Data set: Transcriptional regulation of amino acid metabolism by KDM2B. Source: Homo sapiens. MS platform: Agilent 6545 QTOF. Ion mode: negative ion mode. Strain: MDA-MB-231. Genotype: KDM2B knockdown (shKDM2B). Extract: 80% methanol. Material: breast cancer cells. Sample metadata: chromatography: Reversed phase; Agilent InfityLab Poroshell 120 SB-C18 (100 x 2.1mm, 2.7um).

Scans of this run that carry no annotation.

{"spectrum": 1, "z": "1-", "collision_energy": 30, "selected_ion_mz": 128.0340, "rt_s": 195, "mz": [128.034, 98.637, 75.817, 71.645, 63.448, 63.339, 58.301], "intensity": [10000, 3320, 3440, 7231, 3303, 3547, 3770]}

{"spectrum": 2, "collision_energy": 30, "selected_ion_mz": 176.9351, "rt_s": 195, "mz": [176.935, 175.004, 158.925, 146.026, 141.867, 133.030, 131.014, 101.004, 100.008, 78.957], "intensity": [4331, 1846, 3523, 3408, 711, 956, 843, 10000, 1432, 8530]}

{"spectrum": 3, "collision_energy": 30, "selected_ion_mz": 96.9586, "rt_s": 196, "mz": [96.958, 79.956, 78.957], "intensity": [8477, 302, 10000]}

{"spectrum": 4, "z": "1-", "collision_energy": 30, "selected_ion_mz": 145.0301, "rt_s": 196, "mz": [145.030, 115.934, 101.004, 100.008, 98.005, 87.024, 69.972], "intensity": [10000, 545, 2123, 698, 570, 1844, 545]}

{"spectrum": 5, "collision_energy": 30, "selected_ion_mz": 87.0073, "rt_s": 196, "mz": [87.007, 72.950, 60.962, 54.257], "intensity": [10000, 1597, 1429, 1870]}

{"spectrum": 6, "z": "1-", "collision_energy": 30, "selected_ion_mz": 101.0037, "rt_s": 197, "mz": [101.003, 80.002, 64.083, 57.033], "intensity": [10000, 682, 618, 784]}

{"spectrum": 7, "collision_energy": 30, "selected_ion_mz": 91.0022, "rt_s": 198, "mz": [51.719], "intensity": [10000]}

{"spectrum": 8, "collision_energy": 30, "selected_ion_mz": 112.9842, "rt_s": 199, "mz": [112.984, 71.868, 68.994], "intensity": [652, 289, 10000]}

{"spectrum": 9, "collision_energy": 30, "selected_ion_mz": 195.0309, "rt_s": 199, "mz": [193.015, 160.840, 130.991, 116.999, 89.003, 61.009], "intensity": [243, 10000, 320, 221, 562, 244]}

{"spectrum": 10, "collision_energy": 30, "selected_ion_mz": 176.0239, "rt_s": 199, "mz": [174.007, 158.925, 146.959, 146.026, 145.029, 133.029, 131.014, 101.004, 100.007, 78.957], "intensity": [534, 2346, 2864, 5781, 615, 719, 603, 10000, 2427, 5820]}

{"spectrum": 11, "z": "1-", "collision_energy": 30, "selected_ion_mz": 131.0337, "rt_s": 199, "mz": [131.034, 110.910, 87.044, 75.750, 66.122, 60.116], "intensity": [3635, 3513, 10000, 3127, 3276, 3179]}

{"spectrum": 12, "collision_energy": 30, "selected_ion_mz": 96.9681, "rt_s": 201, "mz": [79.956, 78.957, 70.811], "intensity": [293, 10000, 221]}

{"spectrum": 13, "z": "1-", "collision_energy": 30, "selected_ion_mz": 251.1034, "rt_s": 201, "mz": [222.096, 221.092, 189.103, 175.087, 164.071, 135.029, 97.039, 85.039, 74.023, 71.965], "intensity": [645, 10000, 935, 636, 569, 4124, 1256, 2054, 1222, 621]}

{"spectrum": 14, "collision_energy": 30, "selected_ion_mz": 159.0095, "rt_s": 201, "mz": [159.010, 130.983, 114.987, 101.003, 100.008, 97.064, 75.007, 72.953, 69.034], "intensity": [10000, 552, 140, 1820, 931, 216, 103, 138, 116]}

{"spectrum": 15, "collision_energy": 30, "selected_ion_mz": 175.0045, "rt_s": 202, "mz": [146.959, 146.026, 145.029, 131.014, 118.965, 117.035, 101.004, 100.008, 75.007, 72.992], "intensity": [10000, 4782, 2040, 812, 872, 338, 5294, 3435, 1034, 1251]}

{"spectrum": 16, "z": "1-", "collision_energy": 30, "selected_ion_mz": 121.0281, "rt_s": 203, "mz": [121.028, 111.904, 85.808, 71.689, 51.860], "intensity": [10000, 381, 347, 614, 350]}

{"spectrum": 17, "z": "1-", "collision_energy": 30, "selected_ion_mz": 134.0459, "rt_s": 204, "mz": [134.047, 127.102, 118.922, 107.035, 69.976], "intensity": [10000, 638, 605, 1711, 604]}

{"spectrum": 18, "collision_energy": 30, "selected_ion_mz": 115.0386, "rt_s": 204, "mz": [99.060, 72.044, 67.713], "intensity": [9346, 10000, 8770]}

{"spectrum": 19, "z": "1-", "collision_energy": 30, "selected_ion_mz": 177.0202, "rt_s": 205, "mz": [175.004, 158.925, 146.026, 141.867, 133.029, 131.015, 113.001, 101.004, 100.008, 78.957], "intensity": [1603, 2964, 2793, 578, 677, 518, 277, 10000, 1250, 7451]}

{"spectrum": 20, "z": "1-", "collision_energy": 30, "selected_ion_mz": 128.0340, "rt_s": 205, "mz": [128.034, 90.429, 87.175, 86.013, 78.464, 71.551, 70.505, 50.833], "intensity": [10000, 2411, 2228, 2482, 2074, 4756, 2068, 2319]}

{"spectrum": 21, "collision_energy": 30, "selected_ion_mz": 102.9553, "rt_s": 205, "mz": [100.300, 72.454], "intensity": [6509, 10000]}

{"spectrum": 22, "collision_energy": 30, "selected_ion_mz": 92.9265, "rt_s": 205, "mz": [92.927, 80.836, 73.424, 73.217, 64.000], "intensity": [10000, 1936, 1954, 2051, 1930]}

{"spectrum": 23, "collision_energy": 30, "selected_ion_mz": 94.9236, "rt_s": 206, "mz": [93.328, 83.374, 74.458, 73.934, 66.101, 55.879], "intensity": [9706, 8142, 10000, 8612, 8164, 8150]}

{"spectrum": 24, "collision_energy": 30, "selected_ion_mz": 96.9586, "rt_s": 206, "mz": [96.958, 79.956, 78.957], "intensity": [8506, 332, 10000]}

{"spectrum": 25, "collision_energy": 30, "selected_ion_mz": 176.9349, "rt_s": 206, "mz": [176.935, 175.004, 158.925, 146.026, 141.868, 133.030, 131.014, 101.004, 100.007, 78.957], "intensity": [3313, 1489, 2849, 3394, 503, 711, 736, 10000, 1140, 6416]}

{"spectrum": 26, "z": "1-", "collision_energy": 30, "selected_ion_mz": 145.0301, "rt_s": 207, "mz": [145.030, 104.136, 101.004, 87.024, 84.913, 55.957], "intensity": [10000, 751, 2133, 2637, 572, 643]}

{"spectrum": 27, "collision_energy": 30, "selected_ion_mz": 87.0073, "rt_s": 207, "mz": [87.008, 83.598, 77.686, 72.950, 51.130, 50.665], "intensity": [10000, 2275, 2079, 2373, 2737, 2458]}

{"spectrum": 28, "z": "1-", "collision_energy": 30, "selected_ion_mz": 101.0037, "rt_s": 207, "mz": [101.004, 92.357, 73.793, 72.187], "intensity": [10000, 609, 723, 1010]}

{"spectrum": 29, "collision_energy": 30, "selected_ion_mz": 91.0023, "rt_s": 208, "mz": [84.791, 73.224, 72.520, 63.591, 63.328], "intensity": [7144, 5820, 10000, 6548, 6030]}

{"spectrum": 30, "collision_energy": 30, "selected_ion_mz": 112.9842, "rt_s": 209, "mz": [112.985, 71.869, 68.994], "intensity": [627, 257, 10000]}
